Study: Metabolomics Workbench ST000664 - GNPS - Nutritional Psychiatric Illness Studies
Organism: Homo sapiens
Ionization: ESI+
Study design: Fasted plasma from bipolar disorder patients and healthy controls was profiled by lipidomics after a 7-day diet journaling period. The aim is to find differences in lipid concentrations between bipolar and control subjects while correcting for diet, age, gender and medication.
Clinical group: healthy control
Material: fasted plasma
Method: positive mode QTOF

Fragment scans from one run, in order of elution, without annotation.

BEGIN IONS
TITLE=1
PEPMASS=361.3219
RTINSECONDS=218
59.0639 9
71.0834 7
96.0895 6
105.0358 14
163.0747 23
167.1554 8
195.0353 36
240.9911 66
258.9980 21
269.2776 29
287.2828 10
343.3084 100
END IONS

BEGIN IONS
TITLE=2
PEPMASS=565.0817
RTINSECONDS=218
116.9676 4
195.0357 24
329.0065 13
353.0456 3
371.0530 100
565.0778 9
END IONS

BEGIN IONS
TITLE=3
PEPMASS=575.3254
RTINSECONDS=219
217.0178 100
381.2984 4
457.2894 4
495.2332 3
558.4570 6
575.3221 25
END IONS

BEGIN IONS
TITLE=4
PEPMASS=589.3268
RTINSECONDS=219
59.0622 20
195.0347 1
196.0384 1
201.0421 7
219.0593 1
395.0707 11
427.0212 1
469.2832 1
485.0573 1
504.3851 1
529.3091 2
531.2510 1
531.2827 1
589.3268 100
END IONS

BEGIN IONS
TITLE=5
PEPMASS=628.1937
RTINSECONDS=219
73.0472 4
223.0668 18
267.0030 20
281.0537 16
297.0787 10
341.0247 29
355.0686 78
371.1008 100
445.1169 28
522.2244 4
568.2202 6
593.1540 16
611.1717 6
628.1921 36
END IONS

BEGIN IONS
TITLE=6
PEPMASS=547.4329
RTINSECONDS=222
59.0632 100
195.0319 9
529.4872 15
END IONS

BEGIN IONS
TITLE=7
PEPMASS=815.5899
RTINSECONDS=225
323.2256 20
341.2361 5
397.2624 9
415.2736 6
457.2826 95
663.5205 9
681.5320 11
755.5688 37
815.5883 100
END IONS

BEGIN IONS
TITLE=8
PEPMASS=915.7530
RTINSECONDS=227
378.2893 46
557.4420 100
736.5947 28
END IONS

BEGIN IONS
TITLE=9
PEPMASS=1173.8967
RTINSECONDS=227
457.2824 25
755.5692 26
815.5901 100
1173.8899 4
END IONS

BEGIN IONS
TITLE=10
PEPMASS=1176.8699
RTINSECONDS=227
460.2561 16
755.5646 9
756.5730 13
818.5627 100
1176.8687 5
END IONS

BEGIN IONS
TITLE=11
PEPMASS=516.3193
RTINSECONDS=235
323.2250 66
341.2377 17
397.2646 9
457.2816 100
458.2763 5
475.2928 4
481.3726 3
516.3176 39
END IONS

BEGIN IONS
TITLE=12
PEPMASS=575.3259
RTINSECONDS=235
217.0175 100
381.2974 11
575.3254 29
END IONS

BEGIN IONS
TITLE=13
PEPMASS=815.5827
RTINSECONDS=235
184.0735 4
323.2256 15
341.2338 5
397.2627 7
415.2699 6
457.2826 75
457.3649 3
663.5204 8
681.5252 7
755.5699 29
815.5840 100
END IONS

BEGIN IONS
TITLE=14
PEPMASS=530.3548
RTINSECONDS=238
116.9680 10
195.0358 100
530.3531 11
END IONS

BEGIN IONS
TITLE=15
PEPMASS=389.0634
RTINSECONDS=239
116.9685 24
134.9786 5
195.0361 100
371.0545 18
389.0670 7
END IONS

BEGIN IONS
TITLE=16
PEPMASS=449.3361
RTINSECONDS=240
59.0625 99
431.0122 3
449.3366 100
END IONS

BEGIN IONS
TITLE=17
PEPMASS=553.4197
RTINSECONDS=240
59.0619 12
116.9694 10
152.9896 4
195.0353 100
377.3455 5
433.2346 5
457.2615 5
489.4556 7
517.4597 8
553.4189 74
END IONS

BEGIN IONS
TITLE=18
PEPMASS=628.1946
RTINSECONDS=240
207.0329 7
223.0648 22
241.0727 5
267.0014 17
281.0524 21
297.0831 11
341.0176 18
355.0699 100
371.1003 100
389.1130 6
429.0903 17
445.1196 33
593.1680 5
628.1924 63
END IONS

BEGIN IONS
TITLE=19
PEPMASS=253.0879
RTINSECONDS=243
59.0627 41
116.9681 63
134.9785 6
195.0360 100
253.0898 11
END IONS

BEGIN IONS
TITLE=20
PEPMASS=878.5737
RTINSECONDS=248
415.1700 8
471.2433 8
527.2957 16
563.2376 6
581.2384 8
583.3705 6
619.3052 4
637.3024 15
675.3591 8
693.3594 13
731.4131 7
749.4249 18
805.5035 3
878.5753 100
END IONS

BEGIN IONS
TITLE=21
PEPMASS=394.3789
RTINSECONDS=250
59.0624 100
149.0225 22
150.0235 25
151.0279 39
152.0279 17
168.0434 9
169.0434 7
195.1243 42
232.9830 14
282.1805 10
292.9969 12
311.0049 12
341.2842 7
377.3247 46
END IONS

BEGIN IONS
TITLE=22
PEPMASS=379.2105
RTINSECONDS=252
69.0587 3
101.0603 4
149.0210 100
154.9314 14
195.0283 16
217.0168 33
END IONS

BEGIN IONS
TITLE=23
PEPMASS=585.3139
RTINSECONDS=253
116.9688 9
195.0362 100
585.3095 19
END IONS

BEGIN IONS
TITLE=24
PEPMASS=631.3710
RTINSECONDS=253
59.0609 6
356.0760 15
372.0941 9
374.0950 9
437.3017 14
437.3283 17
441.2314 10
532.2972 11
535.2057 4
571.3933 12
631.3713 100
END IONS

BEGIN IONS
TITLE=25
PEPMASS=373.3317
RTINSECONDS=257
59.0625 8
71.0894 7
81.0705 5
95.0886 6
245.2251 8
255.0055 9
263.2419 13
281.2747 9
281.2866 26
284.2611 6
311.2867 50
355.3195 100
356.1141 46
356.3301 7
END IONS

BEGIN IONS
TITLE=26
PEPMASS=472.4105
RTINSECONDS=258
59.0606 100
83.0832 15
338.2015 24
351.2492 6
352.2610 84
356.2076 6
367.3030 25
413.2680 94
END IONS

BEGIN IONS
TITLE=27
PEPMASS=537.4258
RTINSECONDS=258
59.0630 27
239.0021 2
281.0541 10
282.0477 2
327.9759 3
391.3392 2
416.0234 1
477.2150 1
477.3261 10
479.1949 2
504.1187 9
520.1266 3
537.4277 100
END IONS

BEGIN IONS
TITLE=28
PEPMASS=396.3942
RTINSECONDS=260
55.0557 4
59.0621 52
71.0863 5
101.0592 10
113.1287 7
149.0230 100
249.0681 4
249.0771 8
261.1480 12
338.3389 4
361.2038 4
379.2120 45
379.3336 4
396.3900 42
END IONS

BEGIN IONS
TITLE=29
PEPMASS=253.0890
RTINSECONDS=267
59.0627 39
116.9680 65
134.9788 6
195.0358 100
253.0890 11
END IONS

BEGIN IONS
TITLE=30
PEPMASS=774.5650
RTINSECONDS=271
184.0729 27
437.3275 4
756.5496 80
774.5597 100
END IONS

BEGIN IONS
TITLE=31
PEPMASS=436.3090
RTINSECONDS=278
98.9780 2
149.0262 3
374.2725 8
376.2870 53
394.2943 12
419.3081 2
436.3058 100
END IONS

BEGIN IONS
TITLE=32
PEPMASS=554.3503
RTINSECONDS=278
217.0169 100
355.0749 4
360.3204 7
371.0974 3
554.3466 31
END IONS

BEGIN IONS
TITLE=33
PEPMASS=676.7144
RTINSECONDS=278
303.3029 6
304.3062 6
321.3142 13
322.3182 13
338.3413 100
339.3449 100
END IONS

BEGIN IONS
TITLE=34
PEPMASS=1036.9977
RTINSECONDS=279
360.3225 100
361.3261 97
362.3278 24
697.6592 9
698.6610 34
699.6616 32
END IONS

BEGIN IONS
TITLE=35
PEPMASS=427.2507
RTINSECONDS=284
164.9853 10
179.0009 18
180.9803 4
192.9804 1
194.9957 6
196.9765 1
210.9895 1
247.0640 8
261.0799 3
263.0568 3
265.0728 1
329.1394 2
347.1513 1
427.2493 100
END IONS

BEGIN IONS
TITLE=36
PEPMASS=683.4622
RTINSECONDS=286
59.0622 8
223.0558 2
272.2089 1
455.1262 2
510.1978 5
511.1914 8
567.2661 3
621.3164 3
622.2977 7
622.3271 5
623.3118 23
624.3339 2
624.4364 4
683.4622 100
END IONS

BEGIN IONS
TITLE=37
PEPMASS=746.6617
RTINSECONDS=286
125.1048 3
360.3214 44
409.3283 100
746.6640 12
END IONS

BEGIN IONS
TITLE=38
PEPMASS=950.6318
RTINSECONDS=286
259.1688 13
543.2925 4
599.3535 4
621.3105 7
638.3358 3
691.3459 6
709.3586 13
747.4130 6
765.4224 12
803.4657 7
821.4797 13
859.5331 4
915.5939 3
950.6309 100
END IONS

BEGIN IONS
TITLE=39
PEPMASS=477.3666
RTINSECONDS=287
59.0631 60
133.0986 9
375.3274 15
376.2836 5
460.2726 3
477.3651 100
END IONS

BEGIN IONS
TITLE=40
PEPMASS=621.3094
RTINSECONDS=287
215.1430 5
223.0519 14
241.0623 2
243.1738 2
271.2056 12
279.1147 16
297.1244 2
335.1766 17
397.0598 5
433.1529 6
453.1217 25
509.1829 64
565.2454 43
621.3062 100
END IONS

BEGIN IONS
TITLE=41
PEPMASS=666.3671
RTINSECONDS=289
509.1823 11
565.2458 9
621.3085 98
666.3658 100
END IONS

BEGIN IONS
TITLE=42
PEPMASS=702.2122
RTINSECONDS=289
223.0655 10
266.9995 7
281.0493 13
297.0806 9
341.0154 18
355.0696 50
371.0998 43
429.0866 32
445.1194 30
643.2903 85
644.2929 100
651.1554 3
667.1764 9
702.2147 80
END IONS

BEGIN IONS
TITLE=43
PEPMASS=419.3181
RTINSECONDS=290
57.0735 11
71.0866 31
85.1032 20
127.1508 23
149.0237 71
167.0355 3
275.1668 19
293.1732 12
419.3170 100
END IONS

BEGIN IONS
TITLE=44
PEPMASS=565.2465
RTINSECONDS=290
215.1447 3
223.0517 18
271.2047 6
279.1130 11
297.1235 3
335.1763 8
397.0608 4
413.3234 3
431.3321 3
453.1201 20
509.1824 76
565.2470 100
END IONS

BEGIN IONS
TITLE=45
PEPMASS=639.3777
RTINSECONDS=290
223.0524 6
272.2100 6
279.1150 7
280.1187 6
335.1773 8
336.1812 10
453.1222 8
454.1258 12
509.1846 19
510.1875 32
565.2474 9
566.2499 38
621.3109 6
622.3103 100
END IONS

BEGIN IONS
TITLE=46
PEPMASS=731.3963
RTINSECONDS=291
111.0554 2
111.0926 70
184.0742 5
621.3100 4
643.2819 9
731.3879 100
END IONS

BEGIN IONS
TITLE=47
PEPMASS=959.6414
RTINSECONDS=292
338.3396 4
509.1843 13
510.1830 8
565.2461 12
566.2289 4
566.2589 6
621.3082 76
622.3105 100
959.6401 88
END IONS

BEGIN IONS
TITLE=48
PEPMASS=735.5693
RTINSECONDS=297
115.0871 13
184.0721 20
282.2802 11
284.2825 16
566.2398 11
617.1865 11
621.3256 39
622.3140 100
643.2860 30
675.4113 10
700.4778 12
700.5330 30
718.5145 12
735.5803 73
END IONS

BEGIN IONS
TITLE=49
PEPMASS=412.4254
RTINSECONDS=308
59.0624 100
100.1121 19
217.0187 37
218.0237 19
232.9822 60
292.0201 16
293.0027 50
311.0084 9
311.0223 12
352.0363 25
354.3803 9
367.3736 9
395.3326 13
412.4268 97
END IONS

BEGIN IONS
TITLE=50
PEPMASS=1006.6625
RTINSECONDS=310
259.1661 2
377.2022 5
527.2980 3
599.3246 4
653.2391 3
653.2644 9
691.3151 3
709.3127 15
747.3577 2
765.3816 13
821.4489 19
877.4938 3
944.4393 3
1006.6635 100
END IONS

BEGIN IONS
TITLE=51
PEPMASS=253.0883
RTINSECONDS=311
59.0627 38
116.9680 65
134.9779 4
195.0359 100
253.0885 15
END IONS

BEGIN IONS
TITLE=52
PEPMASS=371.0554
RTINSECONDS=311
59.0629 22
114.9529 2
116.9668 44
129.0577 22
159.0124 9
195.0358 60
268.2685 11
310.9944 12
328.9973 4
329.0170 8
353.0421 8
353.2791 6
354.2321 2
371.0547 100
END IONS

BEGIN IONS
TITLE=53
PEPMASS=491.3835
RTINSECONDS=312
59.0629 59
379.1738 3
456.3589 42
491.3861 100
END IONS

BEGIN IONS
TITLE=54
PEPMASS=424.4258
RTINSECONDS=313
59.0620 100
133.0893 3
149.0219 5
230.2485 4
239.1482 12
364.1994 5
407.3352 4
424.4238 78
END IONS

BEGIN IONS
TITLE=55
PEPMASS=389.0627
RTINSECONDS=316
116.9685 24
134.9783 4
195.0367 100
371.0544 22
389.0621 6
END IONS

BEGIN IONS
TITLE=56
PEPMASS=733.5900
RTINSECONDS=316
184.0735 31
675.5414 100
733.5912 20
END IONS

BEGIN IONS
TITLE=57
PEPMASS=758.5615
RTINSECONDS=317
125.0020 1
184.0730 18
515.4675 2
639.4365 1
639.4548 1
697.5236 2
698.5255 16
758.5625 100
END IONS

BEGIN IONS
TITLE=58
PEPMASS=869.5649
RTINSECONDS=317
184.0731 23
575.5172 3
675.5427 100
869.5640 23
END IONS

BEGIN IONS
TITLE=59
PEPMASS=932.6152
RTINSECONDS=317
259.1696 99
637.4002 11
639.4358 7
747.4005 4
785.4776 8
803.4405 5
803.4783 21
841.5139 18
841.5498 9
859.5278 43
859.5656 5
897.5901 57
915.5991 99
932.6216 100
END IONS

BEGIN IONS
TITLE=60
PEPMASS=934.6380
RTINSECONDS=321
415.1751 8
471.2373 11
527.2999 18
563.2267 5
581.2368 11
583.3602 4
619.2881 6
637.2990 15
675.3503 9
693.3610 22
731.4137 15
749.4237 34
805.4851 12
934.6358 100
END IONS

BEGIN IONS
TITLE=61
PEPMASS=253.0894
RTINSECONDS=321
59.0628 52
116.9684 71
134.9794 6
195.0360 100
253.0894 13
END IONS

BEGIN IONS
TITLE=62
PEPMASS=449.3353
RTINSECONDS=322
59.0628 96
195.0392 4
419.2452 21
431.0188 3
449.3348 100
END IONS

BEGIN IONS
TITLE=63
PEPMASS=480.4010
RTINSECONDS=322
139.0760 4
174.1495 9
195.0343 3
207.1351 3
223.0645 3
231.1355 3
265.0186 4
281.0593 14
315.2996 3
372.9713 4
445.3568 15
445.3757 11
463.3858 7
480.4023 100
END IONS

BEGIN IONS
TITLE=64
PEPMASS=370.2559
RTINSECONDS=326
59.0629 1
86.0972 2
118.9218 5
136.9224 3
162.9457 19
180.9599 4
184.0728 3
222.0218 8
240.0318 2
262.2548 14
264.2681 5
331.7111 2
361.2505 23
370.2571 100
END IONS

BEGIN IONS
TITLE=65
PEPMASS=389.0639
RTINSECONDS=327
116.9676 29
134.9781 4
195.0354 100
371.0537 19
389.0661 6
END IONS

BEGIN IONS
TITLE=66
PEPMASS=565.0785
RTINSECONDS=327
195.0353 22
310.9976 6
329.0081 12
353.0464 4
371.0522 100
565.0795 11
END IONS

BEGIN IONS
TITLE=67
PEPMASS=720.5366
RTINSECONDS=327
100.1163 1
184.0715 6
185.0855 1
280.2575 3
381.3030 3
461.7990 1
461.8118 2
500.4832 10
518.4910 8
579.5359 2
680.4138 1
690.9844 6
720.5322 100
END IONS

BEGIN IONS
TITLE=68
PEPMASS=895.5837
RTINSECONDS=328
184.0741 21
701.5548 100
895.5798 22
END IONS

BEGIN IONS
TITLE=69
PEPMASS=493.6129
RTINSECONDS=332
59.0626 9
149.0158 9
195.0344 18
251.0467 11
308.1159 26
363.1838 28
364.1795 46
420.2290 10
420.2460 22
427.3515 8
429.3612 8
430.3781 100
445.3669 8
476.2965 64
END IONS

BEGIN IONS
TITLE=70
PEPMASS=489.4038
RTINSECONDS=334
59.0628 16
195.0346 12
237.0837 9
295.1374 3
489.4000 100
END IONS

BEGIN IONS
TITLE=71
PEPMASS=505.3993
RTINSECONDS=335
59.0623 100
429.3744 5
445.3728 3
447.3931 4
470.3623 4
505.4018 94
END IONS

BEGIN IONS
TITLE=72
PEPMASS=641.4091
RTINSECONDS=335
116.9680 6
195.0358 100
371.0503 11
389.0621 5
565.0742 3
624.3317 4
641.4049 12
END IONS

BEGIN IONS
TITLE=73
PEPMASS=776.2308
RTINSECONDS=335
184.0725 11
185.0770 4
223.0641 5
266.9981 6
281.0538 17
297.0814 8
341.0159 15
355.0673 40
371.0989 41
429.0852 17
445.1179 21
503.1063 12
741.1922 12
776.2280 100
END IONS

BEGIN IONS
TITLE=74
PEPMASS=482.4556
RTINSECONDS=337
89.0590 15
133.0867 17
177.1129 6
195.0351 7
195.1223 9
252.2624 9
264.2681 95
283.1755 61
446.4294 7
446.4477 12
464.4387 100
465.3871 19
465.4780 4
482.4515 10
END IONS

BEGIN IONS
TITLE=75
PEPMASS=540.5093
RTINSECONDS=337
59.0626 21
59.0680 6
89.0595 8
133.0892 34
177.1125 10
195.0292 26
326.1636 9
327.2063 100
346.3308 14
523.4145 74
540.5172 32
END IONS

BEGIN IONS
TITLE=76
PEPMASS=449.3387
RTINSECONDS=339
59.0626 100
69.0693 7
116.9662 6
150.0267 5
162.9475 11
254.9945 23
313.2717 7
314.2749 56
315.2788 97
431.3805 20
END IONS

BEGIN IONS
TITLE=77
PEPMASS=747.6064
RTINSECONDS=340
184.0730 68
689.5545 100
747.5981 83
END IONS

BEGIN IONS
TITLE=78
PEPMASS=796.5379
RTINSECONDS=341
184.0724 2
465.2324 2
528.4720 3
591.5004 2
613.4803 12
652.4495 2
652.4736 7
711.5439 19
711.5778 2
737.4717 7
737.4946 4
738.5574 3
794.0099 1
796.5382 100
END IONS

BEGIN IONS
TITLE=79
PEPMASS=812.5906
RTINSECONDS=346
184.0726 17
627.5268 8
754.5322 100
812.5898 64
END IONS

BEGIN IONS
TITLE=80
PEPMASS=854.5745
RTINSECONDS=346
184.0726 14
577.5163 26
837.5423 4
854.5651 100
END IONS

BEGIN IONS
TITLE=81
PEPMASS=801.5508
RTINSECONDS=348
184.0727 41
185.0743 4
219.1746 100
728.4448 3
730.5192 6
730.5521 8
742.4372 4
743.5177 3
743.5577 7
780.5492 5
781.5639 5
784.5227 15
END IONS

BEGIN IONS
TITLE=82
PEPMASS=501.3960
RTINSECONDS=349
117.0375 24
143.0879 4
199.1193 3
217.1267 5
341.3030 53
409.3491 17
483.3843 100
501.3896 15
END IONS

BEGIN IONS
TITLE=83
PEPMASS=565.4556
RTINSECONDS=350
59.0627 4
116.9685 4
195.0341 29
268.9433 5
310.9907 5
329.0062 16
353.0339 3
371.0526 100
489.3923 8
END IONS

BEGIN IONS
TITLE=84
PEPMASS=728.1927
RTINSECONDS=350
86.0987 3
184.0723 100
185.0751 10
725.5669 14
END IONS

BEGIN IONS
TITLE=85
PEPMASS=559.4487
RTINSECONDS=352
59.0626 53
195.0363 6
238.9998 7
323.2417 2
365.1441 15
365.1848 11
524.4026 3
529.2536 5
559.4445 100
END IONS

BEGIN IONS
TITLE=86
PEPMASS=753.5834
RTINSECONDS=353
146.9818 2
184.0729 37
548.4804 3
569.4516 1
570.4559 11
694.4468 16
735.5804 2
753.5847 100
END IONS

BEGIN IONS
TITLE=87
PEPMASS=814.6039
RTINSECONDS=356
184.0732 13
756.5504 100
814.6035 16
END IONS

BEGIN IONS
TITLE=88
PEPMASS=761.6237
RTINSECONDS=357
184.0732 27
703.5724 100
761.6227 13
END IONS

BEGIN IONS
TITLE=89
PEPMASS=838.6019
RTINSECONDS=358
184.0728 12
780.5495 100
838.6033 13
END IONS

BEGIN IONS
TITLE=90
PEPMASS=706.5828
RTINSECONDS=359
184.0728 29
185.0756 13
186.0775 12
187.0802 1
688.5682 2
706.5806 100
END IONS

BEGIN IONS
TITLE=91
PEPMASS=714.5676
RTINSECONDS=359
184.0726 37
542.4870 20
573.4811 16
666.4760 43
703.5684 100
704.5604 5
END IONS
